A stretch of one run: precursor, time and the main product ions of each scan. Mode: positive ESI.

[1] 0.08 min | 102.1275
peak_mz   Rel. Int.
58.0671   5
60.0449   100
60.0812   30
74.0949   4
102.1258  84

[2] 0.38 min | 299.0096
peak_mz   Rel. Int.
116.8907  6
130.9366  7
135.0020  100
166.9497  9
186.9981  6
217.0043  13
239.1155  6
243.0629  6
258.9591  8
299.0074  46

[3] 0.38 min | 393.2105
peak_mz   Rel. Int.
112.8957  15
114.8922  27
136.9402  10
252.8558  5
276.9005  3
292.8747  7
294.8721  35
294.9294  16
310.8538  4
393.2088  100

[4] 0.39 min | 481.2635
peak_mz   Rel. Int.
136.9395  100
202.9698  6
218.9425  71
234.9161  19
284.9719  8
300.9454  66
316.9201  70
382.9496  11
398.9234  10
481.2614  19

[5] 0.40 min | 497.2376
peak_mz   Rel. Int.
136.9393  33
218.9421  23
234.9164  17
300.9456  11
316.9198  31
332.8937  6
398.9234  9
414.8971  2
497.2350  100

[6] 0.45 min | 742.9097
peak_mz   Rel. Int.
136.9388  18
218.9417  26
300.9453  46
316.9188  40
464.9504  34
480.9271  48
562.9279  73
578.8999  36
644.9309  35
742.9113  100

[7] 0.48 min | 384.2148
peak_mz   Rel. Int.
136.9398  5
138.0536  4
200.0363  5
285.9712  3
293.9780  7
302.1469  6
337.9651  6
339.9773  3
367.2687  13
384.2139  100

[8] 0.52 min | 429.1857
peak_mz   Rel. Int.
105.0688  11
133.0628  21
309.1051  8
341.1598  11
347.0668  7
347.1270  6
369.0020  43
411.1836  8
412.1699  9
429.1883  100

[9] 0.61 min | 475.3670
peak_mz   Rel. Int.
88.1135   11
89.1162   3
100.1126  8
307.1094  3
376.2581  65
415.2099  16
419.2256  3
433.2192  3
457.2799  3
475.3629  100

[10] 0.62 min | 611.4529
peak_mz   Rel. Int.
203.1436  2
219.1735  34
225.1959  2
376.2580  51
551.2166  3
551.3102  2
611.4512  100

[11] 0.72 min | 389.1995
peak_mz   Rel. Int.
175.0142  14
176.0176  12
177.0185  12
232.0799  2
276.0699  4
277.0718  6
331.1313  2
332.1325  29
333.1346  86
389.1980  100

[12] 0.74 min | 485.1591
peak_mz   Rel. Int.
325.0870  22
343.0984  9
361.1084  3
395.1278  3
425.1409  22
443.1470  7
450.3617  3
461.1555  5
467.3711  2
485.1600  100

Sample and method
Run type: pooled QC
Method: QTOF positive mode
Project: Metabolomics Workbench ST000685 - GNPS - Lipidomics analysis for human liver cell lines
